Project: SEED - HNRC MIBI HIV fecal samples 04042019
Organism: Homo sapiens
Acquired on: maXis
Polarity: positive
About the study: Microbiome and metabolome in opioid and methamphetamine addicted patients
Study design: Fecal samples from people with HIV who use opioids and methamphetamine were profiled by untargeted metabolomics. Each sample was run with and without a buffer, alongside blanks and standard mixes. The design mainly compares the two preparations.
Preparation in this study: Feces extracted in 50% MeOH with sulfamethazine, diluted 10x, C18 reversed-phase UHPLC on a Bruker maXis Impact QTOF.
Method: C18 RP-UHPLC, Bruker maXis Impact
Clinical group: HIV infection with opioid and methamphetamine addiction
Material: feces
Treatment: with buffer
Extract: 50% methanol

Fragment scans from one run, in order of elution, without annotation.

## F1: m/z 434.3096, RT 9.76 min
434.3094 100
167.0741 10
165.0552 4
168.0746 4
151.0740 4

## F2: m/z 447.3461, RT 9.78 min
447.3438 100
184.8891 8
321.2008 6

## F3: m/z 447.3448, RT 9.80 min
447.3454 100
184.8897 5
321.2023 5

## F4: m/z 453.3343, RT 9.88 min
187.0379 100
450.2926 17
451.2927 12
188.0404 10
453.3339 10
184.8913 7

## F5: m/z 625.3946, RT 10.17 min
622.0287 100
623.0320 25
540.0059 12
625.3947 7
477.9890 5
558.0165 4
393.9732 3
455.9899 3
475.9972 3

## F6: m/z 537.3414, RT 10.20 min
537.3394 100
282.2822 33
299.3071 6
281.2966 5
283.2847 4
216.9259 3
80.9491 3
499.2803 3
254.2529 3
264.2719 2

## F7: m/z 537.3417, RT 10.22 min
537.3404 100
282.2813 24
283.2847 7
299.3057 6
281.2950 4
158.9648 4
254.2483 3
216.9219 3

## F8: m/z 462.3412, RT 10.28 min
462.3416 100
460.3240 2

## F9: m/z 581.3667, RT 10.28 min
581.3675 100
310.3073 3

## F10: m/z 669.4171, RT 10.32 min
669.4197 100
414.3017 18
216.9234 5
339.2721 5
415.3073 5
191.1423 4
161.1348 4
177.1295 4
667.3937 4
199.1533 4
340.2676 3
666.6423 3
667.4337 3

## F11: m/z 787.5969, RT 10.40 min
187.0386 100
787.5986 61
188.0412 11
623.5535 10
785.5718 6
624.5646 6
205.0447 6
785.1773 5
786.0559 5
486.2689 5
226.9494 4

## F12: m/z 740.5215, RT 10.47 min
740.5204 100
419.2546 15
460.2813 14
701.5084 9
461.2836 7
679.5270 7
680.5259 6
702.5189 5
737.5525 5
420.2512 4
703.5104 3
459.2665 3
216.9215 2
737.4914 2

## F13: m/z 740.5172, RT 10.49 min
740.5192 100
460.2802 25
419.2547 25
738.5674 15
701.5085 12
461.2796 11
699.4897 7
680.5410 7
702.5129 7
420.2568 6
703.5157 5
474.3483 4

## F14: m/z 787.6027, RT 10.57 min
187.0378 100
787.5983 82
623.5535 11
216.9236 10
188.0412 9
624.5604 9
205.0479 4
785.5909 4
184.8928 4
237.0776 4

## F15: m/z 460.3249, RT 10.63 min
460.3254 100
194.0300 12
195.0343 10
158.9655 2
196.0194 2
457.3115 2
196.0443 2

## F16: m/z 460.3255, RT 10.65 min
460.3264 100
194.0282 19
195.0360 10
184.8901 2
196.0376 2

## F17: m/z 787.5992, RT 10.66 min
187.0372 100
787.6001 58
188.0403 16
624.5577 9
623.5590 8
216.9231 7
205.0471 5
237.0788 4
299.0636 4
784.1913 4

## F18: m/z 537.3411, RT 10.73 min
537.3404 100
282.2817 15
283.2874 3
216.9220 3
281.2925 3

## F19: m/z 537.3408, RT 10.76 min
537.3413 100
282.2816 12
299.3071 4
283.2881 3
535.3272 2
216.9230 2

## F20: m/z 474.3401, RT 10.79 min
474.3410 100
208.0417 17
209.0522 7
472.3365 6
471.3307 5

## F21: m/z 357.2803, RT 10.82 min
147.1175 100
357.2764 98
121.1026 96
95.0881 55
249.1097 43
355.2514 38

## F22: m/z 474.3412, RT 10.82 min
474.3408 100
208.0444 14
209.0506 7
472.3244 5
90.9786 3
210.0440 2

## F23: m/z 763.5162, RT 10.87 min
101.0725 100
701.5135 15
702.5172 10
102.0750 6
760.5409 5
703.5088 4
419.2568 4
760.4700 2
761.4658 2

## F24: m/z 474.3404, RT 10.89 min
474.3401 100
208.0445 14
209.0512 6
210.0528 1
471.3256 1
472.3298 1

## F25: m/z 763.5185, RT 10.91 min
101.0722 100
701.5106 19
702.5159 10
226.9538 9
761.4897 7
419.2686 6
102.0762 5
216.9245 4
760.5139 4
703.5248 4

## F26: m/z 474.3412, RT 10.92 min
474.3409 100
208.0444 14
209.0512 7
210.0548 1

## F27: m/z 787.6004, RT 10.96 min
187.0382 100
787.6020 62
623.5519 17
188.0405 7
624.5522 7
226.9559 6
716.5068 5
124.0852 4
717.5023 3

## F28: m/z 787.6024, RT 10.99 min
187.0380 100
787.5980 53
716.5206 20
717.5255 17
188.0416 14
623.5496 8
216.9248 6
718.5264 5
785.1779 4
623.5997 3

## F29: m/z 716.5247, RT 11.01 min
713.4432 100
716.5196 81
714.4520 46
460.2811 27
216.9236 7
158.9646 6
461.2881 6
226.9535 4

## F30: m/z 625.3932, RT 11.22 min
622.0283 100
625.3928 34
623.0308 26
540.0067 13
370.1826 5
558.0184 4
477.9908 3
475.9907 3
393.9763 3
413.9815 2

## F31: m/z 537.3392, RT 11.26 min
282.2807 100
537.3408 80
299.3058 20
283.2846 19
281.2968 16
300.3103 4
284.2885 2

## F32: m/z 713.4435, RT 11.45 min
713.4453 100
226.9581 4

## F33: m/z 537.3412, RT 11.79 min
537.3395 100
282.2795 10
299.3112 5
283.2799 2
281.3004 2
64.9790 2
534.5183 1

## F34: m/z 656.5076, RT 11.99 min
474.3422 100
475.3434 55
370.1895 24
226.9527 17
274.0905 8
288.1049 8
476.3376 6
276.1052 6
371.1922 6
290.1273 6
287.1980 5
216.9233 5
90.9781 4
535.6160 4
264.1087 4

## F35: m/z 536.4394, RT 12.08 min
282.2821 100
283.2844 36
299.3063 33
281.2947 32
90.9787 29
177.1650 28
184.8908 25
175.1499 24
143.0928 22
216.9293 21
119.0864 20
284.8180 20
80.9484 16
